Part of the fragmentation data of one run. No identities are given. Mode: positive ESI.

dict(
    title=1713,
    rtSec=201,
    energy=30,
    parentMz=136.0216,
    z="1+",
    peaks={136.0217: 100, 109.0110: 2}
)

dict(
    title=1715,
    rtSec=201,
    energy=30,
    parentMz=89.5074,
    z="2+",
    peaks={72.0452: 100, 113.9641: 11, 56.9657: 5, 87.0048: 5, 73.0486: 4, 72.9381: 4, 72.0817: 4}
)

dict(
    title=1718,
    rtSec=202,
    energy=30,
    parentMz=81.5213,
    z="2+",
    peaks={65.9944: 100, 56.9657: 78, 79.0551: 69, 63.0074: 41, 71.0299: 14, 53.0395: 12, 124.1140: 7, 60.9233: 6, 99.1177: 6, 63.6552: 5, 75.5622: 5, 62.4860: 5, 57.3686: 4, 60.1206: 4}
)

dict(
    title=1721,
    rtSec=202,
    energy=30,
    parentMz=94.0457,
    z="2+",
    peaks={71.0299: 100, 71.5304: 15, 62.0247: 13, 80.0351: 11, 59.5220: 10, 82.0145: 6, 100.0249: 5, 72.0286: 4, 82.5378: 3, 50.5167: 2, 68.5273: 2, 58.9987: 2}
)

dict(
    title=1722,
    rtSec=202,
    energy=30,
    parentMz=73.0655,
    peaks={73.0656: 100, 55.0550: 8, 53.0032: 6, 52.0447: 3, 52.9135: 3, 60.2579: 3, 67.1571: 3, 50.8937: 3}
)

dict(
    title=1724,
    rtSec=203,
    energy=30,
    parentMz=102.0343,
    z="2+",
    peaks={56.9657: 100, 79.0187: 39, 60.9874: 24, 74.0973: 21, 67.5107: 16, 70.0134: 16, 88.0238: 11, 58.5056: 11, 78.9979: 10, 97.0081: 7, 58.0660: 5, 74.0608: 5, 76.5158: 4, 61.0081: 4}
)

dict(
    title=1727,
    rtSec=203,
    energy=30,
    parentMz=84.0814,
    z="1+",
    peaks={72.0288: 100, 56.9657: 31, 71.9526: 29, 84.0818: 24}
)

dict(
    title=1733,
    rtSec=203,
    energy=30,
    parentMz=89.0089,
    peaks={72.0452: 100, 87.0048: 5, 72.9380: 4}
)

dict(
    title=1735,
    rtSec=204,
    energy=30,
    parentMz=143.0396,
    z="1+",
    peaks={120.0240: 100, 60.9874: 57, 102.0136: 56, 84.9605: 25, 78.9978: 16, 97.0084: 5}
)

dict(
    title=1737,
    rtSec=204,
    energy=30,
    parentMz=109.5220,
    peaks={87.0047: 100, 77.9995: 27, 72.9379: 5, 86.0073: 5, 96.0100: 4, 74.9983: 3}
)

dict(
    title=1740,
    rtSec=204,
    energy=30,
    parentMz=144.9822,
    peaks={122.0195: 100, 84.9604: 69, 103.9560: 47, 121.9666: 46, 62.9300: 26, 104.0093: 20, 60.9874: 18, 102.0138: 11, 120.0240: 10, 78.9979: 6, 121.0270: 3, 85.9639: 3, 68.8961: 3, 94.0185: 2, 74.0606: 2, 123.8307: 2}
)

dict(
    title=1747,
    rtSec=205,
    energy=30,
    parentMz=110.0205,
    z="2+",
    peaks={87.0047: 100, 113.9641: 77, 77.9995: 25, 131.9745: 16, 86.5063: 11, 112.9672: 9, 72.9379: 5, 87.5064: 5, 96.0100: 5, 77.5010: 3, 74.9984: 3, 98.5125: 3}
)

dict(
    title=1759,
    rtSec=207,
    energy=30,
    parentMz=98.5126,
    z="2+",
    peaks={113.9641: 100, 87.0047: 91, 131.9745: 20, 72.9379: 20, 81.0706: 18, 56.9657: 18, 77.9995: 15, 112.9672: 12, 86.5063: 9, 108.9586: 7, 87.5063: 6, 74.9985: 6, 79.0550: 5, 71.9412: 4}
)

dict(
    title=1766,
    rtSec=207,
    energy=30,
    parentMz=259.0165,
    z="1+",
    peaks={81.0342: 100, 182.9741: 74, 72.9379: 27, 236.0009: 25, 194.9744: 24, 212.9842: 24, 165.0107: 20, 165.0231: 16, 113.9634: 15, 182.2235: 14, 128.1697: 13, 86.9540: 12, 77.8734: 12}
)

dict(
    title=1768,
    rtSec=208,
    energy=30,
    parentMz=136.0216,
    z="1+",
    peaks={136.0218: 100, 109.0111: 2}
)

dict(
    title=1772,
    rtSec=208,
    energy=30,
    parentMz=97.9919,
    peaks={87.0047: 100, 56.9657: 20, 77.9995: 20, 72.9380: 18, 74.9983: 9, 71.9412: 6, 96.0100: 2}
)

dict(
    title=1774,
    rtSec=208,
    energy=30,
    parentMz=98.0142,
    peaks={87.0047: 100, 72.9379: 23, 77.9995: 22, 56.9657: 21, 74.9984: 10, 71.9410: 5, 86.0072: 5, 96.0099: 4, 90.9484: 3, 56.9430: 2, 55.9352: 2}
)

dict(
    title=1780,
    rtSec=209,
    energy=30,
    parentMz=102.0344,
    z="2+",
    peaks={56.9657: 100, 79.0186: 39, 74.0973: 30, 60.9873: 22, 67.5107: 16, 70.0134: 14, 78.9977: 12, 88.0238: 11, 58.5054: 10, 58.0660: 10, 97.0081: 5, 61.0081: 5, 74.0609: 4, 72.0816: 4, 76.5159: 3}
)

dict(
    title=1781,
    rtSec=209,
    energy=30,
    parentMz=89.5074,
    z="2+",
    peaks={72.0452: 100, 113.9642: 9, 72.0817: 5, 56.9657: 5, 73.0486: 4, 72.9380: 4, 87.0048: 3}
)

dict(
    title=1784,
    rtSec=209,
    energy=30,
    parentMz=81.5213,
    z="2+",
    peaks={65.9944: 100, 56.9657: 71, 79.0550: 71, 63.0073: 30, 71.0300: 25, 53.0395: 9, 67.5109: 6, 114.4190: 5, 147.9828: 5, 62.8977: 5, 106.8976: 5, 57.6562: 4, 64.0154: 4, 54.1635: 4}
)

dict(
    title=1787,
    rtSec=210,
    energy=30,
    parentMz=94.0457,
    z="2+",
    peaks={71.0299: 100, 71.5305: 13, 62.0247: 12, 80.0351: 9, 59.5220: 8, 82.0146: 6, 72.0287: 4, 100.0249: 4, 82.5378: 3}
)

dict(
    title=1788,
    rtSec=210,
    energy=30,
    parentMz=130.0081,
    peaks={87.0047: 100, 113.9641: 44, 77.9995: 19, 112.9672: 10, 78.9977: 7, 86.0071: 6, 97.0082: 6, 88.0764: 5, 70.9425: 4, 72.9379: 4, 71.9410: 4, 111.9684: 4, 89.9405: 3, 96.0098: 3, 88.9531: 2, 74.0972: 2, 57.0706: 2, 88.9325: 2}
)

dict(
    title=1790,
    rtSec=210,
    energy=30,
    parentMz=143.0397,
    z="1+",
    peaks={120.0239: 100, 102.0136: 59, 60.9874: 53, 84.9604: 24, 78.9978: 19, 97.0083: 6}
)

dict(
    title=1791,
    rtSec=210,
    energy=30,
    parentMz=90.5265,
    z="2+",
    peaks={56.9657: 100, 67.5108: 16, 58.5055: 14, 79.0187: 13, 73.0486: 7, 72.0817: 7, 70.0134: 6, 88.0239: 3}
)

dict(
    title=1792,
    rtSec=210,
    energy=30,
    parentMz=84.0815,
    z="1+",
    peaks={72.0288: 100, 71.9529: 92, 60.5208: 64, 60.4143: 39, 55.0550: 35}
)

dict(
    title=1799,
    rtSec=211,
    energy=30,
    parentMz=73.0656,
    peaks={73.0656: 100, 55.0552: 6, 53.0032: 5, 58.0423: 4, 65.5576: 3, 55.7379: 3, 57.0375: 3}
)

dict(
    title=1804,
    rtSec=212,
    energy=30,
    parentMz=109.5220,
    peaks={87.0047: 100, 77.9995: 27, 72.9379: 5, 86.0071: 5, 96.0098: 4, 74.9984: 4}
)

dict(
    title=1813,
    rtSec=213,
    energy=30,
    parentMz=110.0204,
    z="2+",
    peaks={87.0047: 100, 113.9641: 78, 77.9995: 24, 131.9745: 16, 86.5063: 11, 112.9672: 9, 72.9379: 5, 87.5061: 5, 96.0099: 4, 74.9984: 3, 77.5010: 3, 98.5125: 2, 114.9649: 2}
)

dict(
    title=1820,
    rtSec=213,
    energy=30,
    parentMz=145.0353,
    peaks={122.0197: 100, 121.9667: 66, 103.9561: 51, 62.9299: 35, 60.9874: 25, 104.0093: 23, 84.9604: 15, 78.9979: 6, 97.0080: 4, 120.0241: 3, 83.0383: 3}
)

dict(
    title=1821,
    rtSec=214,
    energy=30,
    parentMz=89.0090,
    peaks={72.0452: 100, 72.9379: 3, 87.0047: 3}
)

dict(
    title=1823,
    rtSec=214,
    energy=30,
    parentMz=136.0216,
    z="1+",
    peaks={136.0218: 100, 109.0110: 2}
)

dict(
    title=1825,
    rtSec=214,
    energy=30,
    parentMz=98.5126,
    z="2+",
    peaks={113.9641: 100, 87.0047: 80, 72.9379: 20, 77.9995: 18, 56.9657: 17, 81.0707: 17, 131.9743: 16, 86.5062: 10, 112.9670: 9, 74.9985: 7, 87.5061: 6, 108.9589: 6, 79.0552: 5, 71.9411: 4, 96.0102: 2}
)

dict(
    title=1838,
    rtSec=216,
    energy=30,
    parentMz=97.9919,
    peaks={87.0047: 100, 72.9379: 24, 56.9657: 23, 77.9995: 23, 74.9983: 9, 71.9411: 6, 96.0101: 4, 86.0072: 4, 90.9484: 2, 56.9432: 2}
)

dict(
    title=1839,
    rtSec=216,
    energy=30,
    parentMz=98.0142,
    peaks={87.0047: 100, 77.9995: 25, 72.9379: 23, 56.9657: 22, 74.9983: 10, 71.9411: 6, 86.0071: 4, 96.0099: 3, 56.9431: 3}
)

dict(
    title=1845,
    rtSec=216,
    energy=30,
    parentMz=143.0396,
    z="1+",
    peaks={120.0240: 100, 102.0136: 61, 60.9874: 58, 84.9604: 21, 78.9977: 20, 97.0082: 6, 79.0185: 3}
)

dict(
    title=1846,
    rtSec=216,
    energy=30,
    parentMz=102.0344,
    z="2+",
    peaks={56.9657: 100, 79.0187: 36, 74.0972: 29, 70.0134: 21, 60.9873: 19, 67.5107: 14, 78.9978: 12, 58.5055: 12, 88.0237: 9, 58.0660: 8, 97.0080: 5, 74.0609: 4, 76.5159: 3, 61.0081: 2}
)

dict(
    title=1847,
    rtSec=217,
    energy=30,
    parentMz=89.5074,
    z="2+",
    peaks={72.0452: 100, 113.9641: 10, 56.9658: 4, 72.9380: 4, 72.0816: 4, 87.0048: 4, 73.0485: 4, 131.9747: 2}
)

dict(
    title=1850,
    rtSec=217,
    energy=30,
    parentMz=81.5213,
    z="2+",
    peaks={65.9944: 100, 56.9656: 93, 79.0548: 59, 63.0074: 31, 71.0302: 10, 67.5108: 9, 53.0394: 7, 134.7090: 5, 140.8743: 5, 68.1428: 5, 136.6431: 5, 50.2430: 5, 73.2278: 5, 53.6337: 4, 61.3458: 4}
)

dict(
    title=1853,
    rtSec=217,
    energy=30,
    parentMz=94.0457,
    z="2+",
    peaks={71.0299: 100, 71.5304: 16, 62.0246: 15, 80.0351: 11, 59.5220: 8, 82.0144: 6, 100.0249: 5, 72.0286: 5, 82.5377: 4, 58.9987: 3, 62.5251: 2, 50.5167: 2}
)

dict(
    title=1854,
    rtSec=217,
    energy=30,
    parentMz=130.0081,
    peaks={87.0048: 100, 113.9642: 47, 77.9995: 19, 112.9673: 11, 97.0082: 7, 88.0764: 7, 78.9978: 7, 72.9379: 4, 71.9410: 4, 111.9688: 4, 86.0072: 4, 88.9530: 4, 89.9406: 4, 74.0971: 4, 70.9426: 3, 96.0099: 3, 57.0707: 2, 120.0240: 2, 60.9873: 2, 71.9301: 2}
)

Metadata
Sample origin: Homo sapiens
MS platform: Thermo Q Exactive Orbitrap
Sample: strain: T24 bladder cancer cell line; method: positive mode, reversed phase; time: 24 h; material: cultured cells; chromatography: Reversed phase; Acquity UPLC HSS T3 (150 x 2.1mm,1.8um); sample source: T24 cells
Project: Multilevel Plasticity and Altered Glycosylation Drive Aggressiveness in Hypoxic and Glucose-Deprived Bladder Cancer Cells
